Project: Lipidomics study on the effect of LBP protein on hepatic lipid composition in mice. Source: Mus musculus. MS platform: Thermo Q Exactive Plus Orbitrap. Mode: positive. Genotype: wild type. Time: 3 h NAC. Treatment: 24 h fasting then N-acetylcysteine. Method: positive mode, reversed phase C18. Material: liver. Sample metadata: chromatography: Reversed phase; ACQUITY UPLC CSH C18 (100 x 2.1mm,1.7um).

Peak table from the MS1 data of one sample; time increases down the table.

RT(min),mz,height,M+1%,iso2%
17.12,909.7857,1.2e7,40,-
17.12,523.4501,3.5e6,46,-
17.12,631.5660,2.1e6,-,-
17.12,896.8125,2.0e6,-,-
17.12,895.8076,1.9e6,-,-
17.12,358.3672,1.4e6,-,-
17.12,639.5714,7.0e5,-,-
17.14,219.7073,1.0e7,15,-
17.14,1765.6120,9.8e6,137,78
17.14,219.9512,9.7e6,-,-
17.14,226.2041,9.0e6,22,-
17.14,603.5345,7.1e6,56,-
17.14,1713.5800,6.7e6,101,-
17.14,219.9581,6.0e6,-,-
17.14,226.4549,5.9e6,-,-
17.14,551.5025,5.5e6,39,-
17.14,226.2114,5.2e6,21,-
17.14,959.8789,4.0e6,-,-
17.14,226.4621,3.5e6,-,-
17.14,1744.5521,2.3e6,64,62
17.14,899.7427,2.2e6,68,-
17.14,822.7918,1.9e6,-,-
17.14,1770.5685,1.7e6,-,-
17.14,213.2030,1.6e6,-,-
17.14,213.4479,1.5e6,-,-
17.14,232.7085,1.2e6,-,-
17.14,383.3299,1.1e6,-,-
17.14,341.3041,1.0e6,-,-
17.14,875.8312,7.4e5,-,-
17.16,936.8902,9.7e6,52,-
17.16,922.8788,5.6e6,81,-
17.16,857.7540,2.5e6,84,-
17.16,213.1968,2.3e6,-,-
17.16,541.4608,2.3e6,53,-
17.16,1014.9413,2.0e6,-,-
17.16,210.1332,1.6e6,-,-
17.16,1772.5747,1.3e6,-,-
17.16,213.4533,1.2e6,-,-
17.16,232.9594,9.6e5,-,-
17.17,789.7677,1.2e7,54,19
17.17,982.8760,8.2e6,70,-
17.17,1015.9445,2.2e6,-,-
17.17,834.8255,2.1e6,-,-
17.17,835.8299,1.8e6,-,-
17.17,267.2101,1.4e6,-,-
17.17,833.8093,1.3e6,-,-
17.17,228.1045,1.1e6,-,-
17.19,864.8729,1.1e7,64,-
17.19,850.8556,9.3e6,62,-
17.19,785.7344,4.8e6,-,-
17.19,836.8392,3.2e6,-,-
17.19,890.8869,2.9e6,44,-
17.19,1295.1731,1.9e6,86,-
17.19,1153.0110,1.7e6,-,-
17.19,1050.9406,1.6e6,85,-
17.19,301.2325,1.6e6,-,-
17.21,834.7882,7.1e6,-,-
17.21,917.7884,2.0e6,-,-
17.21,996.9325,1.3e6,-,-
17.21,611.5432,8.2e5,-,-
17.21,635.5434,7.5e5,-,-
17.23,1472.0379,7.6e5,-,-
17.25,926.8554,1.3e6,-,-
17.25,1280.1851,1.2e6,-,-
17.25,1244.1446,8.8e5,90,-
17.27,866.8116,1.1e7,68,21
17.27,819.7785,9.4e6,73,-
17.27,845.7942,9.0e6,58,-
17.27,920.8994,8.0e6,67,-
17.27,946.9179,6.6e6,66,-
17.27,867.7758,6.5e6,63,-
17.27,841.7604,5.2e6,56,-
17.27,944.8598,3.9e6,-,-
17.27,932.9003,3.8e6,78,-
17.27,907.8872,2.0e6,-,-
17.27,215.7019,1.8e6,-,-
17.27,209.1980,1.8e6,-,-
17.27,871.8090,1.8e6,64,-
17.27,1723.6033,1.3e6,98,-
17.27,900.8386,1.3e6,-,-
17.27,215.7084,1.3e6,-,-
17.27,215.9528,1.2e6,-,-
17.27,429.3719,1.0e6,-,-
17.27,215.9593,8.5e5,-,-
17.27,339.2885,7.7e5,-,-
17.27,615.5705,7.7e5,-,-
17.27,659.5426,6.7e5,-,-
17.29,591.5704,4.6e6,28,-
17.29,806.5678,2.9e6,57,-
17.29,793.7625,2.1e6,-,-
17.29,1100.9476,2.1e6,-,-
17.29,972.9329,1.9e6,68,-
17.29,764.5226,1.6e6,-,-
17.29,619.5086,1.1e6,-,-
17.29,256.2629,8.1e5,-,-
17.29,1497.0436,7.6e5,-,-
17.29,813.6849,7.1e5,-,-
17.31,1065.9196,7.5e6,78,27
17.31,565.5542,7.4e6,37,-
17.31,1008.8936,2.7e6,66,-
